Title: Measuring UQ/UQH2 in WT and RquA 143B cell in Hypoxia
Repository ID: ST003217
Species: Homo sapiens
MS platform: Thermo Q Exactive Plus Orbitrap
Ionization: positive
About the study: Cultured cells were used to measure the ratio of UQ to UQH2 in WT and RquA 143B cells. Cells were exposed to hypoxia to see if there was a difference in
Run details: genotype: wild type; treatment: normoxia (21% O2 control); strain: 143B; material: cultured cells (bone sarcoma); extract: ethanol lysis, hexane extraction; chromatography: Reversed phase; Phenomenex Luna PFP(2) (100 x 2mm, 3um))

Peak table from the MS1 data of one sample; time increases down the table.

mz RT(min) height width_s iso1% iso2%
869.498 9.73 1.8e5 3 - -
870.494 9.73 1.7e5 2 - -
791.011 9.73 1.6e5 1 - -
845.002 9.73 1.4e5 2 - -
855.999 9.73 1.4e5 2 149 -
858.011 9.73 1.2e5 2 139 -
895.502 9.73 1.1e5 1 - -
929.536 9.73 1.1e5 1 - -
912.499 9.73 7.8e4 1 - -
629.546 9.73 4.7e4 1 - -
807.059 9.73 1.6e5 1 - -
881.509 9.73 1.5e5 1 - -
815.079 9.73 1.5e5 1 - -
882.501 9.73 1.4e5 2 - -
886.498 9.73 1.3e5 2 - -
877.021 9.73 1.2e5 2 - -
885.480 9.73 1.1e5 1 - -
897.508 9.73 9.8e4 1 - -
884.484 9.73 9.4e4 1 - -
837.619 9.74 2.0e5 1 - -
752.035 9.74 9.5e4 3 - -
823.985 9.74 8.0e4 1 - -
846.635 9.74 8.0e4 3 - -
746.042 9.74 5.5e4 4 - -
733.045 9.74 4.9e4 1 - -
772.019 9.74 1.4e5 1 - -
826.468 9.74 1.3e5 2 - -
880.510 9.74 1.3e5 3 - -
818.051 9.74 1.3e5 1 - -
872.514 9.74 1.2e5 3 - -
942.482 9.74 1.2e5 1 - -
853.007 9.74 1.1e5 2 - -
866.004 9.74 9.5e4 2 - -
824.983 9.74 8.0e4 2 - -
605.819 9.74 7.3e4 1 - -
698.512 9.74 7.1e4 4 - -
626.611 9.74 4.5e4 2 - -
844.470 9.74 1.9e5 2 - -
805.045 9.74 1.5e5 1 - -
607.512 9.74 1.4e5 3 - -
887.514 9.74 1.4e5 1 - -
875.502 9.74 1.3e5 2 - -
849.999 9.74 1.2e5 2 - -
779.033 9.74 1.1e5 1 - -
832.481 9.74 1.1e5 1 - -
869.011 9.74 9.2e4 2 - -
868.011 9.74 8.4e4 3 - -
616.633 9.74 7.7e4 4 - -
600.603 9.74 6.8e4 3 - -
662.386 9.74 5.2e4 3 - -
631.626 9.74 4.9e4 2 - -
873.495 9.74 1.5e5 1 - -
661.377 9.74 1.4e5 3 61 -
845.999 9.74 1.3e5 2 - -
829.595 9.74 1.2e5 1 - -
832.585 9.74 1.1e5 1 - -
838.988 9.74 9.8e4 1 - -
747.017 9.74 6.0e4 1 - -
607.498 9.74 1.7e5 3 - -
841.470 9.74 1.5e5 1 - -
765.038 9.74 7.5e4 2 - -
777.533 9.75 1.4e5 1 - -
943.473 9.75 1.1e5 3 - -
833.477 9.75 8.3e4 1 - -
606.322 9.75 6.2e4 4 - -
709.548 9.75 5.6e4 2 - -
941.467 9.75 8.1e4 2 - -
604.532 9.75 6.1e4 13 - -
746.875 9.75 4.8e4 1 - -
660.879 9.75 1.7e5 4 50 -
769.027 9.75 1.3e5 2 - -
791.026 9.75 1.2e5 1 - -
942.468 9.75 1.0e5 1 - -
857.485 9.75 8.8e4 1 - -
832.465 9.75 7.1e4 1 - -
655.565 9.75 5.9e4 2 - -
605.330 9.75 5.3e4 2 - -
745.038 9.75 5.9e4 3 - -
676.487 9.75 6.5e4 2 - -
851.007 9.75 4.8e4 1 - -
764.018 9.75 1.1e5 1 - -
825.469 9.75 9.7e4 1 - -
942.479 9.75 9.1e4 2 - -
902.525 9.75 8.1e4 1 - -
811.049 9.75 5.5e4 1 - -
839.639 9.76 1.1e5 2 - -
832.598 9.76 8.8e4 3 - -
895.487 9.76 5.2e4 1 - -
880.499 9.76 7.1e4 2 - -
862.649 9.76 1.9e5 4 - -
863.663 9.76 1.1e5 2 - -
814.007 9.76 6.7e4 1 - -
844.480 9.76 5.7e4 1 - -
785.028 9.76 1.0e5 1 - -
891.521 9.76 8.0e4 2 - -
770.037 9.76 5.6e4 1 - -
728.547 9.77 1.4e5 2 - -
848.650 9.77 1.2e5 4 - -
901.512 9.77 7.9e4 2 - -
887.529 9.77 6.8e4 1 - -
824.463 9.77 9.1e4 2 - -
776.034 9.77 8.4e4 1 - -
803.493 9.77 7.1e4 1 - -
772.041 9.77 5.8e4 2 - -
868.492 9.77 5.3e4 1 - -
634.481 9.77 5.2e4 4 - -
802.057 9.77 5.0e4 2 - -
804.059 9.78 7.1e4 2 - -
885.547 9.78 1.1e5 2 - -
796.051 9.78 7.6e4 2 - -
703.827 9.78 5.8e4 9 - -
661.876 9.78 5.3e4 1 - -
660.382 9.78 1.0e5 6 - -
802.070 9.78 6.1e4 1 112 -
944.467 9.78 4.7e4 1 - -
907.515 9.78 5.4e4 2 - -
794.050 9.78 5.1e4 2 - -
844.475 9.79 7.0e4 4 - -
797.027 9.79 6.2e4 1 - -
886.545 9.79 9.4e4 1 77 -
860.500 9.79 6.5e4 3 - -
839.459 9.79 5.1e4 2 - -
811.618 9.79 1.6e5 1 - -
676.491 9.79 4.4e4 1 - -
824.448 9.79 6.4e4 4 - -
651.394 9.79 6.1e4 3 - -
837.485 9.79 5.3e4 7 - -
942.473 9.79 4.9e4 1 - -
902.541 9.79 4.4e4 1 - -
801.629 9.80 1.1e5 1 - -
886.553 9.80 9.8e4 3 - -
880.515 9.80 6.7e4 6 - -
786.050 9.80 4.5e4 1 - -
728.546 9.80 1.0e5 3 - -
807.595 9.81 6.6e4 1 - -
676.483 9.81 4.3e4 1 - -
825.459 9.81 4.3e4 8 - -
659.879 9.81 9.0e4 7 - -
877.500 9.81 5.9e4 9 - -
803.493 9.81 4.5e4 2 - -
773.045 9.81 4.5e4 1 - -
733.961 9.81 4.5e4 6 - -
805.613 9.82 6.1e4 1 - -
857.435 9.82 5.3e4 1 - -
795.478 9.82 6.5e4 2 - -
888.524 9.82 4.4e4 3 - -
805.590 9.83 5.1e4 6 - -
773.055 9.83 4.3e4 6 - -
851.482 9.83 8.6e4 10 - -
852.475 9.83 8.9e4 9 - -
848.487 9.83 7.5e4 3 - -
793.472 9.83 5.9e4 2 - -
776.585 9.83 1.5e5 1 - -
664.481 9.83 5.0e4 3 - -
887.567 9.84 5.9e4 5 - -
723.512 9.84 5.7e4 1 - -
903.575 9.84 5.3e4 3 - -
632.415 9.84 5.0e4 4 - -
849.479 9.84 4.6e4 5 - -
860.509 9.84 5.0e4 1 - -
856.425 9.84 1.1e5 8 51 -
659.377 9.84 1.1e5 7 - -
838.438 9.84 6.9e4 6 - -
777.574 9.84 4.4e4 3 - -
830.408 9.85 5.1e4 1 - -
769.576 9.85 1.9e5 2 - -
939.464 9.85 6.5e4 8 - -
839.431 9.85 5.0e4 1 - -
795.461 9.85 8.4e4 6 - -
858.423 9.85 6.3e4 4 - -
737.584 9.85 5.5e4 1 - -
632.415 9.85 4.4e4 4 - -
776.601 9.86 1.4e5 3 - -
836.480 9.86 7.2e4 7 - -
776.585 9.87 1.4e5 1 26 -
824.445 9.87 5.4e4 3 - -
702.525 9.87 6.4e4 1 - -
837.466 9.88 4.9e4 2 - -
858.447 9.88 4.7e4 4 - -
888.532 9.89 5.0e4 1 55 -
753.545 9.89 5.6e4 6 - -
848.654 9.89 6.0e4 3 - -
807.595 9.89 4.5e4 3 - -
903.581 9.90 4.7e4 2 - -
776.586 9.91 1.3e5 1 - -
807.601 9.91 4.3e4 1 - -
888.525 9.91 4.9e4 1 - -
863.656 9.91 4.5e4 2 - -
853.479 9.92 4.7e4 3 - -
903.570 9.92 4.5e4 1 - -
846.500 9.93 4.4e4 8 - -
848.476 9.93 4.3e4 2 - -
728.540 9.94 9.7e4 5 - -
903.577 9.94 4.8e4 3 - -
887.562 9.94 5.6e4 5 - -
613.618 9.94 4.7e4 2 - -
731.583 9.95 5.4e4 6 - -
805.594 9.95 4.5e4 4 - -
861.495 9.95 4.8e4 4 - -
607.507 9.95 4.6e4 4 - -
737.588 9.95 4.6e4 2 - -
887.550 9.97 5.6e4 1 - -
723.598 9.97 5.0e4 2 - -
737.579 9.97 4.5e4 1 - -
776.604 9.98 1.7e5 5 - -
848.649 9.98 5.7e4 1 - -
